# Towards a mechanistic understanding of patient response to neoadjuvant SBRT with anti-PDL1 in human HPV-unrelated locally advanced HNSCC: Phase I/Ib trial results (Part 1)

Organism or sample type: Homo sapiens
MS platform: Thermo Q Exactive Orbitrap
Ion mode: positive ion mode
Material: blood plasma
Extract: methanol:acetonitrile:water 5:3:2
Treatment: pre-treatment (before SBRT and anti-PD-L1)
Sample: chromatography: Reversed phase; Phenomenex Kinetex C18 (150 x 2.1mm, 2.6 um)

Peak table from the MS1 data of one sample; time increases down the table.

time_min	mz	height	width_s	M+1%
3.45	220.119	7.0e4	29	-
3.45	593.157	6.4e4	29	-
3.45	67.030	4.9e4	15	-
3.45	66.035	3.5e4	25	-
3.45	86.037	3.4e4	3	-
3.45	136.074	3.4e4	14	-
3.45	162.077	3.0e4	25	-
3.45	229.119	2.8e4	2	-
3.45	192.088	2.5e4	23	-
3.46	80.050	2.7e5	26	-
3.46	96.069	2.2e5	4	-
3.46	83.037	3.1e4	24	-
3.46	114.068	2.9e4	23	-
3.46	131.053	2.1e4	5	-
3.46	234.098	1.9e4	20	-
3.46	201.096	1.7e4	11	-
3.46	92.038	1.6e4	4	-
3.46	84.056	2.6e5	26	-
3.46	90.056	2.6e5	16	-
3.46	139.074	2.1e5	48	-
3.46	99.092	1.8e5	25	-
3.46	102.055	1.2e5	26	-
3.46	88.076	8.9e4	35	-
3.46	84.032	8.6e4	20	-
3.46	117.030	7.2e4	16	-
3.46	133.061	7.0e4	22	-
3.46	101.108	5.9e4	2	-
3.46	158.092	4.9e4	16	-
3.46	100.027	4.4e4	17	-
3.46	192.124	4.2e4	17	-
3.46	89.071	3.6e4	5	-
3.46	100.053	3.6e4	3	-
3.46	142.134	2.8e4	17	-
3.46	134.045	2.7e4	10	-
3.46	130.098	2.0e4	7	-
3.46	158.154	1.8e4	16	-
3.47	149.082	2.9e5	27	-
3.47	101.035	2.7e5	22	-
3.47	87.056	2.5e5	25	-
3.47	160.074	2.4e5	48	-
3.47	126.066	2.4e5	33	-
3.47	165.077	2.4e5	27	9
3.47	151.098	2.3e5	25	-
3.47	111.056	2.3e5	31	-
3.47	114.067	2.2e5	39	-
3.47	107.061	2.1e5	27	-
3.47	175.098	2.0e5	31	-
3.47	156.077	1.9e5	33	-
3.47	129.066	1.9e5	27	-
3.47	135.067	1.9e5	33	-
3.47	138.103	1.9e5	25	10
3.47	127.087	1.8e5	27	-
3.47	218.103	1.8e5	39	-
3.47	140.045	1.7e5	24	-
3.47	82.066	1.6e5	25	-
3.47	177.077	1.6e5	33	-
3.47	202.108	1.5e5	26	-
3.47	86.061	1.4e5	26	-
3.47	97.040	1.4e5	26	-
3.47	193.108	1.3e5	28	-
3.47	123.067	1.3e5	26	-
3.47	154.061	1.2e5	24	-
3.47	150.103	1.2e5	26	-
3.47	73.040	1.0e5	25	-
3.47	297.082	1.0e5	64	-
3.47	115.087	1.0e5	25	-
3.47	181.072	9.4e4	24	-
3.47	168.077	9.2e4	33	-
3.47	164.082	8.9e4	27	-
3.47	176.093	7.9e4	27	-
3.47	109.040	7.8e4	24	-
3.47	123.092	7.6e4	26	-
3.47	198.087	7.6e4	26	-
3.47	178.085	7.4e4	39	-
3.47	116.071	7.4e4	34	-
3.47	121.076	7.2e4	26	-
3.47	162.090	7.2e4	11	-
3.47	180.100	7.0e4	27	-
3.47	151.074	6.9e4	25	-
3.47	204.088	6.7e4	25	-
3.47	93.045	6.6e4	24	-
3.47	211.082	6.5e4	10	-
3.47	206.104	6.5e4	15	-
3.47	132.056	6.3e4	29	-
3.47	151.061	6.3e4	27	-
3.47	103.051	6.1e4	26	-
3.47	153.077	6.0e4	27	-
3.47	193.072	5.9e4	24	-
3.47	190.109	5.9e4	26	-
3.47	141.102	5.8e4	27	-
3.47	116.058	5.8e4	13	-
3.47	182.092	5.6e4	27	-
3.47	137.090	5.4e4	25	-
3.47	142.097	5.4e4	25	-
3.47	145.061	5.3e4	23	-
3.47	171.149	5.1e4	32	-
3.47	114.103	5.1e4	25	-
3.47	82.042	5.0e4	24	-
3.47	165.090	5.0e4	34	-
3.47	114.092	4.9e4	50	-
3.47	166.061	4.8e4	24	-
3.47	116.082	4.7e4	25	-
3.47	189.113	4.5e4	10	-
3.47	139.087	4.5e4	26	-
3.47	180.090	4.4e4	19	-
3.47	130.061	4.4e4	5	-
3.47	113.060	4.4e4	5	-
3.47	82.638	4.4e4	8	-
3.47	83.487	4.4e4	4	-
3.47	207.124	4.3e4	9	-
3.47	114.055	4.2e4	28	-
3.47	128.046	4.2e4	25	-
3.47	128.071	4.1e4	11	-
3.47	137.058	4.0e4	26	-
3.47	232.119	4.0e4	3	-
3.47	214.109	3.9e4	4	-
3.47	162.103	3.9e4	12	-
3.47	186.077	3.8e4	5	-
3.47	109.064	3.8e4	24	-
3.47	225.098	3.7e4	31	-
3.47	101.048	3.7e4	25	-
3.47	152.045	3.7e4	24	-
3.47	111.067	3.6e4	22	-
3.47	154.134	3.6e4	10	-
3.47	187.098	3.6e4	26	-
3.47	82.029	3.6e4	7	-
3.47	153.085	3.5e4	25	-
3.47	73.077	3.5e4	20	-
3.47	225.060	3.4e4	31	-
3.47	179.056	3.4e4	15	-
3.47	141.053	3.3e4	25	-
3.47	216.124	3.1e4	27	-
3.47	537.148	3.1e4	30	-
3.47	119.082	3.1e4	9	-
3.47	181.145	3.0e4	16	-
3.47	104.071	2.9e4	25	-
3.47	521.136	2.9e4	37	-
3.47	86.084	2.8e4	25	-
3.47	123.043	2.7e4	24	-
3.47	155.056	2.7e4	5	-
3.47	173.078	2.6e4	10	-
3.47	209.103	2.6e4	14	-
3.47	112.040	2.4e4	30	-
3.47	243.099	2.2e4	3	-
3.47	142.050	2.1e4	7	-
3.47	70.041	2.0e4	17	-
3.47	211.119	1.9e4	3	-
3.47	268.263	1.7e4	11	-
3.47	91.051	1.5e4	3	-
3.47	298.082	1.4e4	5	-
3.48	140.058	5.9e4	4	-
3.48	264.090	2.2e4	14	-
3.48	226.216	1.9e4	4	-
3.49	72.082	9.6e4	23	-
3.49	164.101	2.1e5	26	-
3.49	70.066	1.8e5	23	-
3.49	82.053	1.6e5	34	-
3.49	79.030	8.0e4	10	-
3.49	190.071	7.0e4	39	-
3.49	172.071	5.8e4	24	-
3.49	86.037	4.6e4	3	-
3.49	170.056	4.1e4	24	-
3.49	139.123	4.1e4	6	-
3.49	116.046	3.1e4	10	-
3.49	114.043	3.0e4	25	-
3.49	125.058	2.8e4	25	-
3.49	74.024	2.7e4	6	-
3.49	97.053	2.7e4	7	-
3.49	164.095	2.7e4	5	-
3.49	161.078	2.4e4	3	-
3.49	245.114	2.4e4	11	-
3.49	126.074	2.2e4	20	-
3.49	109.059	2.2e4	26	-
3.49	108.064	2.0e4	20	-
3.49	222.098	1.9e4	18	-
3.49	156.065	1.7e4	24	-
3.50	154.097	2.9e5	50	9
3.50	123.055	2.7e5	23	-
3.50	130.050	2.4e5	90	-
3.50	84.058	2.2e5	36	6
3.50	134.071	2.0e5	29	-
3.50	153.090	1.8e5	48	-
3.50	141.066	1.3e5	31	-
3.50	147.066	1.2e5	26	-
3.50	176.105	1.1e5	28	-
3.50	445.120	1.0e5	42	41
3.50	174.090	9.9e4	26	-
3.50	191.093	9.7e4	26	-
3.50	136.051	9.4e4	28	-
3.50	105.045	8.6e4	10	-
3.50	519.138	8.4e4	50	44
3.50	188.093	8.0e4	27	-
3.50	149.095	7.0e4	25	-
3.50	163.061	7.0e4	27	-
3.50	159.067	6.8e4	27	-
3.50	173.082	6.5e4	12	-
3.50	98.061	6.4e4	25	-
3.50	146.071	6.1e4	6	-
3.50	463.130	5.9e4	31	-
3.50	157.061	5.9e4	24	-
3.50	355.069	5.7e4	23	-
3.50	127.039	5.7e4	11	-
3.50	205.108	5.5e4	33	-
3.50	119.061	5.5e4	6	-
3.50	126.055	5.3e4	33	-
3.50	122.059	5.0e4	12	-
3.50	224.063	4.4e4	33	-
3.50	108.069	4.4e4	16	-
3.50	174.077	4.0e4	9	-
3.50	110.060	3.8e4	17	-
3.50	667.175	3.7e4	21	65
3.50	198.107	2.4e4	30	-
3.50	241.119	2.3e4	26	-
3.50	322.077	2.3e4	25	-
3.50	374.098	2.3e4	2	-
3.50	192.100	2.2e4	22	-
3.50	595.135	2.1e4	23	-
3.50	191.129	2.1e4	17	-
3.50	213.098	2.0e4	8	-
3.50	253.216	1.8e4	11	-
3.50	429.088	1.4e4	4	-
3.50	76.059	1.3e4	3	-
3.51	144.065	4.1e4	27	-
3.51	171.076	4.0e4	8	-
3.51	165.031	3.8e4	45	-
3.51	149.090	3.3e4	24	-
3.51	227.104	3.0e4	7	-
3.51	165.983	2.9e4	2	-
3.51	166.134	2.5e4	24	-
3.51	611.167	2.2e4	6	-
3.51	281.051	1.8e4	7	-
3.51	178.080	1.5e4	4	-
3.51	158.081	1.7e4	8	-
3.52	758.568	1.7e5	2	-
3.52	369.351	1.1e5	2	29
3.52	806.567	5.6e4	2	-
3.52	239.118	5.2e4	5	-
3.52	319.299	4.4e4	3	-
3.52	628.194	4.3e4	1	-
3.52	194.140	3.9e4	11	-
3.52	554.175	3.1e4	19	-
3.52	805.553	3.0e4	5	-
3.52	775.602	2.4e4	6	-
3.52	226.216	1.9e4	6	-
3.52	785.585	1.8e4	3	-
3.52	139.988	1.8e4	3	-
3.52	756.551	1.7e4	2	-
3.52	156.113	1.7e4	24	-
3.52	146.048	1.6e4	2	-
3.52	92.035	8.5e4	14	-
3.52	158.056	3.1e4	21	-
3.53	113.060	5.2e4	5	-
3.53	271.226	2.1e4	34	-
3.53	105.954	1.4e4	2	-
3.54	104.107	2.3e5	1	-
3.54	176.101	2.4e4	17	-
3.55	585.270	1.6e5	3	39
3.55	299.139	5.0e4	3	-
3.55	164.094	2.0e4	2	-
3.55	257.114	1.1e4	2	-
3.55	110.522	2.3e4	18	-
3.55	129.055	1.5e4	6	-
3.56	178.109	6.1e4	29	-
3.56	86.037	3.2e4	3	-
3.56	85.048	2.4e4	16	-
3.57	584.262	8.2e4	2	-
3.57	464.131	2.9e4	15	-
3.57	298.082	2.9e4	5	-
3.57	256.263	2.9e4	5	-
3.57	152.071	2.6e4	18	-
3.57	81.054	2.4e4	3	-
3.57	111.021	2.4e4	6	-
3.57	374.098	2.3e4	9	-
3.57	178.117	2.2e4	13	-
3.57	130.098	2.2e4	14	-
3.57	268.263	2.0e4	7	-
3.57	180.113	2.0e4	10	-
3.57	629.194	1.6e4	2	-
3.57	167.930	1.6e4	7	-
3.57	201.101	1.4e4	3	-
3.57	199.988	1.4e4	4	-
3.57	142.089	1.4e4	4	-
3.57	175.061	1.4e4	4	-
3.57	127.070	1.4e4	4	-
3.58	104.107	2.0e5	2	-
3.58	136.022	5.5e4	25	-
3.58	391.284	3.1e4	4	-
3.58	150.128	1.8e4	14	-
3.58	213.142	1.7e4	7	-
3.59	98.080	4.9e4	25	-
3.59	86.037	3.3e4	4	-
3.59	82.638	2.7e4	5	-
3.59	97.053	2.4e4	4	-
3.60	128.118	2.4e5	25	-
3.60	153.113	1.9e5	25	-
3.60	113.108	1.4e5	22	-
3.60	152.118	7.8e4	25	-
3.60	167.129	7.6e4	25	-
3.60	179.129	4.7e4	16	-
3.60	180.124	3.8e4	15	-
3.60	180.077	9.2e4	26	-
3.60	133.051	4.7e4	27	-
3.60	155.081	2.7e4	31	-
3.60	86.072	2.4e4	27	-
3.60	153.066	2.4e4	18	-
3.60	178.072	2.1e4	22	-
3.60	107.048	2.0e4	33	-
3.60	243.099	2.0e4	11	-
3.60	148.050	2.0e4	14	-
3.60	94.041	2.0e4	10	-
3.60	158.081	1.7e4	3	-
3.60	164.094	1.7e4	5	-
3.60	176.082	1.5e4	4	-
3.60	211.119	1.4e4	2	-
3.61	172.956	1.6e4	3	-
3.62	182.985	1.5e5	13	-
3.62	229.119	2.1e4	9	-
3.62	108.045	2.0e4	34	-
3.62	121.040	1.8e4	12	-
3.62	71.025	1.8e4	4	-
3.62	152.101	1.6e4	7	-
3.62	255.232	2.7e4	24	-
3.63	86.080	8.8e4	25	-
3.63	208.083	1.4e4	2	-
3.63	79.042	4.0e4	25	-
3.63	70.030	2.8e4	24	-
3.63	75.064	2.6e4	26	-
3.64	112.051	2.7e5	25	-
3.64	125.071	2.3e5	7	-
3.64	112.063	2.1e5	31	-
3.64	96.069	2.0e5	14	-
3.64	74.048	2.0e5	22	-
3.64	142.061	1.8e5	25	-
3.64	123.079	1.4e5	24	-
3.64	139.050	7.2e4	25	-
3.64	139.070	6.2e4	39	-
3.64	125.084	6.1e4	26	-
3.64	142.110	5.7e4	8	-
3.64	80.038	4.5e4	10	-
3.64	73.066	3.4e4	15	-
3.64	97.053	3.2e4	3	-
3.64	137.095	2.8e4	25	-
3.64	166.080	2.6e4	7	-
3.64	181.084	2.4e4	3	-
3.64	106.050	2.3e4	25	-
3.64	135.075	2.3e4	22	-
3.64	114.079	2.3e4	23	-
3.64	170.096	2.1e4	29	-
3.64	264.090	2.0e4	8	-
3.64	202.072	2.0e4	16	-
3.64	159.113	2.0e4	8	-
3.64	245.114	1.9e4	9	-
3.64	178.097	1.8e4	7	-
3.64	156.065	1.8e4	6	-
3.64	176.101	1.7e4	6	-
3.64	281.247	1.5e4	8	-
3.64	99.044	1.4e4	10	-
3.64	132.066	1.4e4	3	-
3.65	177.113	1.4e5	25	-
3.65	150.066	1.4e5	39	-
3.65	150.090	8.5e4	28	-
3.65	156.040	7.7e4	23	-
3.65	137.071	5.6e4	31	-
3.65	88.040	5.5e4	27	-
3.65	117.022	5.3e4	12	-
3.65	183.088	4.1e4	27	-
3.65	82.638	3.6e4	5	-
3.65	130.086	3.5e4	29	-
3.65	127.106	3.3e4	25	-
3.65	83.487	3.3e4	5	-
3.65	113.091	3.0e4	25	-
3.65	118.065	3.0e4	27	-
3.65	186.087	2.9e4	25	-
3.65	169.108	2.7e4	24	-
3.65	197.067	2.6e4	25	-
3.65	150.085	2.5e4	16	-
3.65	185.941	2.4e4	21	-
3.65	164.095	2.3e4	5	-
3.65	231.135	2.3e4	25	-
3.65	127.074	2.2e4	27	-
3.65	122.084	2.1e4	9	-
3.65	299.258	2.1e4	31	-
3.65	127.123	2.0e4	7	-
3.65	155.056	2.0e4	5	-
3.65	595.156	2.0e4	8	-
3.65	86.074	1.9e4	8	-
3.65	114.030	1.8e4	3	-
3.65	99.069	1.8e4	8	-
3.65	429.088	1.6e4	4	-
3.65	135.092	1.5e4	4	-
3.65	297.242	1.4e4	9	-
3.65	119.047	1.4e4	4	-
3.65	205.096	1.4e4	3	-
3.65	143.081	3.5e4	25	-
3.65	144.077	2.3e4	12	-
3.65	133.076	2.0e4	28	-
3.66	86.037	3.8e4	3	-
3.66	126.079	3.4e4	22	-
3.66	128.107	2.4e4	22	-
3.66	154.086	2.2e4	27	-
